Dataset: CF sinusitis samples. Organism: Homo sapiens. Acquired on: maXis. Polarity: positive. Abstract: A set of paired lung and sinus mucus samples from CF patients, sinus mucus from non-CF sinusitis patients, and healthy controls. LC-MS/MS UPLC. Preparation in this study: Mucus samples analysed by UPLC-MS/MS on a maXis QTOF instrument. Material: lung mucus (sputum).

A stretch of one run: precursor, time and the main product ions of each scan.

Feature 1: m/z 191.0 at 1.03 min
strong (>30%): 104.0 108.0 111.0 115.9 126.0 129.0 132.0 134.9 142.0 142.9 145.9 147.0 148.0 152.0 152.5 153.0 159.0 163.9 164.9 167.0 171.0 186.9

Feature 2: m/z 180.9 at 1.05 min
strong (>30%): 91.0 98.0 100.9 102.0 103.0 106.0 115.0 116.9 118.9 121.0 121.0 124.0 125.9 139.0 141.0 147.0 153.0 160.0 161.1 171.0 173.0 179.0

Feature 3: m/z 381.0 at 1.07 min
strong (>30%): 124.0 142.0 208.0 331.2
medium (5-30%): 98.0 171.1 187.9 189.0 190.0 227.1 234.0 246.5 252.9 255.9 260.4 264.9 286.5 290.4 292.9 310.9 328.4 346.8

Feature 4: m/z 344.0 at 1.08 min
strong (>30%): 162.0 164.0 186.0 234.0 305.0
medium (5-30%): 122.0 124.0 152.0 160.0 163.0 190.0 206.0 209.1 215.9 218.0 226.0 227.1 228.0 270.0 283.0 284.0 319.0

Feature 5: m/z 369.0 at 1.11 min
strong (>30%): 174.0 175.0 198.0 208.0 210.9 219.4 248.0 254.9 266.4 272.4 275.9 281.0 281.6 289.8 293.9 306.9 321.0
medium (5-30%): 166.1 243.6 267.4 285.9 336.9

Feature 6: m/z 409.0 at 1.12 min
strong (>30%): 98.0 124.0 142.0 160.0 190.0 234.0 270.0 316.9 352.9
medium (5-30%): 192.0 206.0 208.0 209.1 227.1 245.1 249.4 252.0 252.4 279.6 301.8 318.9 341.2

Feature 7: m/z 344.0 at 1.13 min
strong (>30%): 116.0 124.0 142.0 162.0 164.0 170.0 184.0 186.0 190.0 208.0 252.0 283.0 305.0
medium (5-30%): 137.0 163.0 216.0 218.0 233.5 237.0 259.0 270.9 322.9

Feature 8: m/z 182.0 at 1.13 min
strong (>30%): 98.0 100.9 102.0 111.0 114.0 116.0 134.0 134.9 143.0 153.0 177.0
medium (5-30%): 88.9 99.0 107.0 116.9 118.9 125.0 129.0 134.0 142.0 159.0 164.0

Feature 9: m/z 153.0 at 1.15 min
strong (>30%): 116.9 134.9 135.1
medium (5-30%): 100.0 118.9 119.0 120.1 134.0 136.1 136.9 137.1 137.7 153.0

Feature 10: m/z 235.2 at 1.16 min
strong (>30%): 118.9 133.9 163.9 167.9 168.9 176.9 178.9 182.9 185.9 193.0 194.9 198.9 200.9 201.1 201.9 209.9 218.9 232.4
medium (5-30%): 131.0 166.9 167.0 183.0

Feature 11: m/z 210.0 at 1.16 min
strong (>30%): 89.0 107.0 116.0 122.9 125.0 134.0 134.5 134.9 141.0 143.0 159.0
medium (5-30%): 98.0 116.9 118.9 124.0 146.0 146.5 154.1 164.0 174.0 176.9 199.4

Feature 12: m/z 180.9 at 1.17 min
strong (>30%): 93.0 98.0 98.0 100.9 103.0 116.9 122.0 125.0 127.0 134.9 136.9 141.0 149.0 151.0 152.0 153.0 157.0 160.0 171.0 174.0 177.0 181.0
